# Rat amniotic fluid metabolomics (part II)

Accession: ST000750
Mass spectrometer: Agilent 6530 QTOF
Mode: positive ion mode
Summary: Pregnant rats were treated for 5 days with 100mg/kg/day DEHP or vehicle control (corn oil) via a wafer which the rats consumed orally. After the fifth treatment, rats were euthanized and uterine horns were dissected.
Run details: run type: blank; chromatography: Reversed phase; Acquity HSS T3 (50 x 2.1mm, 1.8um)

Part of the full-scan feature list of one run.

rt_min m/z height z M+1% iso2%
22.45 469.317 5.8e3 - - -
22.45 328.159 5.4e3 - - -
22.45 299.188 5.0e3 - - -
22.45 776.498 5.0e3 1 65 -
22.45 371.189 4.8e3 - - -
22.45 760.480 4.4e3 - - -
22.45 175.113 4.3e3 - - -
22.45 652.414 4.0e3 - - -
22.45 268.641 3.8e3 - - -
22.45 324.234 3.8e3 - - -
22.45 959.655 3.6e3 - - -
22.45 262.169 3.6e3 - - -
22.45 486.325 3.6e3 - - -
22.46 305.662 1.8e4 2 33 -
22.46 561.408 1.6e4 - - -
22.46 465.353 1.5e4 1 33 -
22.46 238.626 1.5e4 - - -
22.46 460.285 1.3e4 - - -
22.46 473.330 9.8e3 - - -
22.46 514.830 7.5e3 - - -
22.46 461.318 6.9e3 - - -
22.46 353.230 6.8e3 - - -
22.46 776.506 5.3e3 1 61 -
22.46 239.131 4.2e3 - - -
22.46 458.302 3.6e3 - - -
22.46 676.420 3.3e3 - - -
22.46 197.120 1.5e4 2 25 -
22.46 401.268 1.1e4 1 25 -
22.46 355.282 8.9e3 - - -
22.46 388.758 8.8e3 - - -
22.46 536.339 7.4e3 - - -
22.46 457.791 7.0e3 - - -
22.46 284.642 5.2e3 - - -
22.46 263.235 3.7e3 - - -
22.46 540.326 3.7e3 - - -
22.46 295.224 3.4e3 - - -
22.47 534.353 1.9e4 - - -
22.47 529.831 1.2e4 - - -
22.47 451.792 9.7e3 - - -
22.47 283.642 7.1e3 - - -
22.47 304.156 6.2e3 - - -
22.47 728.444 3.8e3 1 59 -
22.47 538.336 3.3e3 - - -
22.48 256.263 1.8e4 - - -
22.48 425.768 1.4e4 2 61 -
22.48 431.770 7.0e3 2 66 -
22.48 398.759 6.3e3 - - -
22.49 512.463 2.4e4 1 41 -
22.49 311.305 1.8e4 - - -
22.49 419.766 1.5e4 2 52 -
22.49 359.154 1.0e4 - - -
22.49 485.337 8.6e3 - - -
22.49 278.245 6.5e3 - - -
22.49 826.527 6.5e3 1 58 -
22.49 171.093 5.8e3 - - -
22.49 347.198 5.2e3 - - -
22.49 413.275 5.1e3 - - -
22.49 449.327 4.3e3 - - -
22.49 671.447 3.9e3 - - -
22.49 838.520 3.4e3 1 73 -
22.50 515.354 2.1e4 - - -
22.50 333.153 1.8e4 1 23 -
22.50 411.770 1.2e4 2 55 -
22.50 619.406 1.2e4 1 57 21
22.50 515.833 1.0e4 1 38 19
22.50 477.344 8.0e3 - - -
22.50 406.760 6.6e3 1 30 -
22.50 418.753 5.2e3 - - -
22.50 521.832 5.0e3 - - -
22.50 660.416 4.4e3 1 61 -
22.50 645.432 3.7e3 - - -
22.50 508.831 3.7e3 - - -
22.50 559.132 3.6e3 - - -
22.50 500.330 3.6e3 2 80 -
22.50 332.155 3.4e3 - - -
22.50 659.400 3.4e3 - - -
22.51 690.431 1.4e4 1 47 18
22.51 636.423 1.2e4 1 43 -
22.51 323.201 1.2e4 - - -
22.51 798.530 1.1e4 1 56 24
22.51 432.774 1.0e4 - - -
22.51 440.314 9.2e3 - - -
22.51 501.833 8.4e3 1 50 -
22.51 459.322 8.1e3 - - -
22.51 566.323 6.3e3 - - -
22.51 261.214 4.9e3 - - -
22.51 179.607 4.6e3 - - -
22.51 527.335 4.4e3 - - -
22.51 349.270 4.1e3 - - -
22.51 554.345 4.1e3 - - -
22.51 451.360 3.7e3 - - -
22.51 579.400 3.6e3 - - -
22.51 354.409 9.9e3 1 29 -
22.51 555.363 9.8e3 - - -
22.51 435.312 9.7e3 1 27 -
22.51 433.285 8.0e3 2 38 -
22.51 534.838 6.4e3 - - -
22.51 441.309 6.1e3 - - -
22.51 269.644 5.9e3 - - -
22.51 223.169 5.6e3 - - -
22.51 658.408 5.6e3 - - -
22.51 567.336 5.3e3 - - -
22.51 631.446 4.2e3 - - -
22.51 494.354 4.0e3 - - -
22.51 556.357 3.9e3 - - -
22.51 493.835 3.7e3 - - -
22.51 970.695 3.4e3 - - -
22.51 634.569 3.3e3 - - -
22.51 539.358 3.3e3 - - -
22.52 557.375 1.8e4 - - -
22.52 666.432 1.5e4 1 39 -
22.52 479.344 7.2e3 - - -
22.52 577.391 6.4e3 - - -
22.52 378.329 6.2e3 - - -
22.52 283.263 4.0e3 - - -
22.52 539.369 3.9e3 - - -
22.52 551.366 3.7e3 - - -
22.52 647.435 3.6e3 1 62 -
22.52 353.701 3.5e3 - - -
22.53 688.417 1.7e4 1 43 -
22.53 305.244 1.4e4 1 20 -
22.53 167.013 1.3e4 - - -
22.53 467.369 1.0e4 1 37 -
22.53 352.694 8.1e3 - - -
22.53 476.343 6.1e3 - - -
22.53 101.965 5.8e3 - - -
22.53 142.991 5.5e3 - - -
22.53 668.410 4.0e3 1 59 -
22.53 634.441 3.9e3 - - -
22.54 528.343 1.9e4 - - -
22.54 272.658 9.6e3 - - -
22.54 575.384 6.9e3 - - -
22.54 359.255 6.1e3 - - -
22.54 273.675 4.5e3 2 47 -
22.55 464.316 2.4e4 - - -
22.55 420.772 1.9e4 1 18 -
22.55 337.267 1.8e4 1 22 -
22.55 421.281 9.8e3 2 34 -
22.55 331.224 8.6e3 - - -
22.55 441.298 8.2e3 1 34 -
22.55 486.306 6.7e3 - - -
22.55 251.635 6.2e3 - - -
22.55 514.839 5.5e3 - - -
22.55 477.806 4.8e3 - - -
22.55 383.325 3.6e3 - - -
22.55 419.310 3.4e3 - - -
22.56 417.297 8.5e3 1 32 -
22.56 552.334 8.5e3 2 53 -
22.56 513.829 6.1e3 - - -
22.56 240.099 5.7e3 - - -
22.56 549.857 5.2e3 2 106 -
22.56 536.849 5.1e3 - - -
22.56 609.335 4.8e3 - - -
22.56 834.517 4.4e3 1 72 86
22.56 555.846 4.1e3 - - -
22.56 775.503 4.0e3 1 71 -
22.56 998.692 3.7e3 - - -
22.56 940.647 3.3e3 - - -
22.56 490.814 3.3e3 - - -
22.56 542.841 3.3e3 - - -
22.56 816.537 2.5e4 1 50 19
22.56 311.155 2.1e4 - - -
22.56 805.020 1.4e4 2 96 -
22.56 350.177 1.3e4 - - -
22.56 555.358 1.1e4 - - -
22.56 399.307 1.1e4 - - -
22.56 554.855 8.6e3 - - -
22.56 681.441 8.3e3 2 71 -
22.56 255.230 7.9e3 - - -
22.56 167.607 6.5e3 - - -
22.56 610.574 6.4e3 1 49 -
22.56 622.391 5.9e3 2 66 -
22.56 817.030 4.7e3 - - -
22.56 297.276 4.6e3 - - -
22.56 822.544 4.4e3 1 72 -
22.56 57.071 3.8e3 - - -
22.56 507.838 3.8e3 - - -
22.56 808.522 3.6e3 1 79 -
22.56 478.813 3.3e3 - - -
22.57 443.327 1.8e4 - - -
22.57 339.189 9.8e3 - - -
22.57 313.151 6.6e3 - - -
22.57 299.196 5.9e3 - - -
22.57 356.173 4.8e3 - - -
22.57 839.561 4.5e3 - - -
22.57 287.664 3.5e3 - - -
22.58 475.341 1.8e4 - - -
22.58 360.709 1.5e4 2 47 -
22.58 636.591 1.5e4 1 43 13
22.58 488.347 1.1e4 - - -
22.58 535.849 1.0e4 - - -
22.58 537.388 9.9e3 - - -
22.58 495.364 5.7e3 - - -
22.58 521.364 5.6e3 - - -
22.58 522.595 5.3e3 - - -
22.58 429.304 4.9e3 - - -
22.58 427.281 4.1e3 - - -
22.58 449.328 3.9e3 - - -
22.58 436.300 3.9e3 - - -
22.58 336.253 3.5e3 - - -
22.59 672.420 2.2e4 1 46 17
22.59 575.407 1.7e4 1 37 43
22.59 516.364 1.4e4 - - -
22.59 619.438 1.2e4 - - -
22.59 400.777 1.1e4 - - -
22.59 494.362 9.9e3 - - -
22.59 663.459 9.8e3 1 45 -
22.59 707.486 7.5e3 - - -
22.59 413.304 7.4e3 - - -
22.59 481.350 7.2e3 - - -
22.59 465.336 5.8e3 - - -
22.59 344.696 5.6e3 - - -
22.59 800.541 5.3e3 - - -
22.59 283.655 5.1e3 - - -
22.59 541.854 3.5e3 - - -
22.59 591.394 3.4e3 - - -
22.60 517.379 1.3e4 - - -
22.60 321.240 6.9e3 - - -
22.60 527.850 5.8e3 - - -
22.60 438.801 5.3e3 - - -
22.60 466.333 5.3e3 - - -
22.60 281.245 5.2e3 - - -
22.60 751.513 4.8e3 - - -
22.60 414.302 4.4e3 - - -
22.60 579.407 4.3e3 - - -
22.60 366.239 4.0e3 - - -
22.60 593.368 3.5e3 - - -
22.60 499.336 3.4e3 - - -
22.61 559.393 2.6e4 1 39 -
22.61 287.236 1.6e4 - - -
22.61 463.340 1.6e4 - - -
22.61 493.365 1.5e4 - - -
22.61 286.230 1.4e4 - - -
22.61 305.261 1.4e4 - - -
22.61 185.118 1.3e4 - - -
22.61 662.606 9.6e3 1 53 -
22.61 633.466 9.5e3 1 42 -
22.61 485.325 9.1e3 - - -
22.61 160.616 6.4e3 - - -
22.61 205.632 6.2e3 - - -
22.61 446.803 5.6e3 - - -
22.61 409.116 5.5e3 - - -
22.61 95.085 5.4e3 - - -
22.61 539.378 5.0e3 - - -
22.61 629.433 5.0e3 1 55 -
22.61 365.266 4.8e3 - - -
22.61 469.081 3.7e3 - - -
22.61 206.631 3.7e3 - - -
22.61 649.444 3.5e3 - - -
22.61 174.957 3.5e3 - - -
22.61 181.130 3.3e3 - - -
22.61 540.499 2.2e4 1 46 -
22.61 145.954 1.6e4 - - -
22.61 140.995 1.4e4 - - -
22.61 168.982 1.0e4 - - -
22.61 403.285 7.6e3 - - -
22.61 638.406 6.3e3 1 53 -
22.62 550.372 6.8e3 - - -
22.62 422.301 6.7e3 - - -
22.62 526.841 5.1e3 - - -
22.62 447.801 3.6e3 - - -
22.62 422.793 3.5e3 - - -
22.63 608.325 2.1e4 - - -
22.63 554.333 1.7e4 2 51 -
22.63 291.648 1.4e4 2 33 -
22.63 312.162 1.1e4 2 40 -
22.63 311.665 8.5e3 - - -
22.63 626.300 6.7e3 - - -
22.63 549.668 5.0e3 - - -
22.63 839.024 3.8e3 - - -
22.63 375.214 3.6e3 - - -
22.63 628.296 3.4e3 - - -
22.64 806.528 2.1e4 1 27 -
22.64 289.649 9.3e3 2 46 -
22.64 807.025 8.8e3 2 64 -
22.64 551.834 6.9e3 - - -
22.65 814.012 1.6e4 2 81 -
22.65 813.514 6.6e3 - - -
22.66 814.511 1.3e4 2 86 -
22.66 553.830 1.2e4 - - -
22.66 784.002 9.1e3 2 86 -
22.67 808.536 1.4e4 - - -
22.67 522.823 8.2e3 - - -
22.68 329.248 2.2e4 1 28 -
22.68 367.195 1.4e4 1 22 -
22.68 537.864 9.1e3 1 36 -
22.68 664.621 6.2e3 1 51 -
22.68 619.296 5.3e3 - - -
22.68 550.628 5.1e3 1 54 -
22.68 890.554 4.7e3 - - -
22.68 799.539 3.5e3 2 85 -
22.69 361.170 1.6e4 - - -
22.69 866.555 1.2e4 1 54 -
22.69 514.843 6.4e3 - - -
22.69 287.235 5.8e3 - - -
22.69 860.536 5.7e3 - - -
22.69 872.567 5.4e3 1 55 -
22.69 503.825 4.8e3 - - -
22.69 198.127 4.6e3 - - -
22.69 541.867 4.1e3 - - -
22.69 540.858 3.8e3 - - -
22.69 501.839 3.8e3 - - -
22.69 172.102 3.7e3 - - -
22.69 400.759 3.4e3 - - -
22.70 623.432 2.3e4 1 46 -
22.70 530.364 2.0e4 - - -
22.70 385.275 1.5e4 1 24 -
22.70 848.571 1.2e4 1 56 -
22.70 647.438 9.5e3 1 53 -
22.70 598.299 9.4e3 - - -
22.70 363.292 8.7e3 - - -
22.70 357.299 7.9e3 - - -
22.70 694.457 7.4e3 2 53 -
22.70 622.410 6.6e3 - - -
22.70 693.457 5.7e3 - - -
22.70 714.436 4.2e3 - - -
22.70 986.695 3.8e3 - - -
22.70 349.216 3.8e3 - - -
22.70 846.558 3.5e3 - - -
22.70 299.257 3.3e3 - - -
22.71 534.387 2.5e4 - - -
22.71 531.363 2.4e4 - - -
22.71 496.351 2.1e4 1 34 -
22.71 519.378 1.9e4 1 39 -
22.71 675.484 1.5e4 - - -
22.71 676.461 1.3e4 1 39 -
22.71 285.222 9.8e3 - - -
22.71 263.236 9.8e3 - - -
22.71 475.346 9.6e3 1 37 -
22.71 493.376 8.9e3 - - -
22.71 303.224 7.9e3 - - -
22.71 604.313 7.7e3 - - -
22.71 267.268 7.0e3 - - -
22.71 688.430 6.6e3 - - -
22.71 431.317 6.0e3 - - -
22.71 716.451 5.4e3 - - -
22.71 421.330 5.3e3 - - -
22.71 419.316 5.2e3 - - -
22.71 283.277 5.2e3 - - -
22.71 502.355 5.1e3 - - -
22.71 645.434 5.1e3 1 53 -
22.71 730.463 4.8e3 1 58 -
22.71 580.877 3.6e3 - - -
22.71 674.436 3.5e3 - - -
22.71 664.448 3.5e3 - - -
22.71 325.214 1.9e4 - - -
22.71 507.365 1.9e4 - - -
22.71 698.437 1.9e4 - - -
22.71 575.396 1.9e4 1 29 -
22.71 443.315 1.6e4 1 30 -
22.71 542.374 1.4e4 - - -
22.71 503.356 1.4e4 - - -
22.71 605.437 1.4e4 1 38 43
22.71 505.346 1.3e4 - - -
22.71 552.393 1.2e4 - - -
22.71 501.362 1.1e4 - - -
22.71 304.260 1.1e4 - - -
22.71 521.403 1.0e4 - - -
22.71 504.340 9.9e3 - - -
22.71 362.192 8.3e3 - - -
22.71 603.424 7.8e3 - - -
22.71 556.854 7.4e3 1 38 -
22.71 309.238 7.1e3 - - -
22.71 376.171 7.1e3 1 42 -
22.71 323.192 5.9e3 - - -
22.71 553.379 5.8e3 - - -
22.71 868.555 5.6e3 - - -
22.71 441.304 5.2e3 - - -
22.71 481.347 4.7e3 - - -
22.71 870.549 4.4e3 1 60 -
22.71 769.530 4.3e3 - - -
22.71 495.381 4.2e3 - - -
22.71 637.469 4.1e3 - - -
22.71 602.433 4.1e3 - - -
22.71 853.546 4.0e3 - - -
22.71 330.164 3.5e3 - - -
22.72 335.167 1.9e4 1 23 -
22.72 360.221 1.7e4 - - -
22.72 434.787 1.2e4 - - -
22.72 294.670 1.2e4 - - -
22.72 538.404 1.1e4 - - -
22.72 621.420 8.4e3 - - -
22.72 555.359 7.9e3 - - -
22.72 704.448 7.6e3 1 43 -
22.72 917.617 6.4e3 1 65 -
22.72 479.337 6.3e3 1 39 -
22.72 341.164 5.8e3 - - -
22.72 462.345 5.3e3 - - -
22.72 700.450 5.2e3 - - -
22.72 499.348 5.1e3 1 41 -
22.72 708.431 4.7e3 1 45 87
22.72 672.423 3.8e3 - - -
22.73 160.101 2.5e4 2 21 -
22.73 180.614 1.6e4 2 26 -
22.73 365.201 9.4e3 - - -
22.73 459.327 7.8e3 - - -
22.73 728.449 7.7e3 1 54 -
22.73 429.304 6.2e3 1 38 -
22.73 702.441 6.2e3 - - -
22.73 633.150 5.8e3 1 66 51
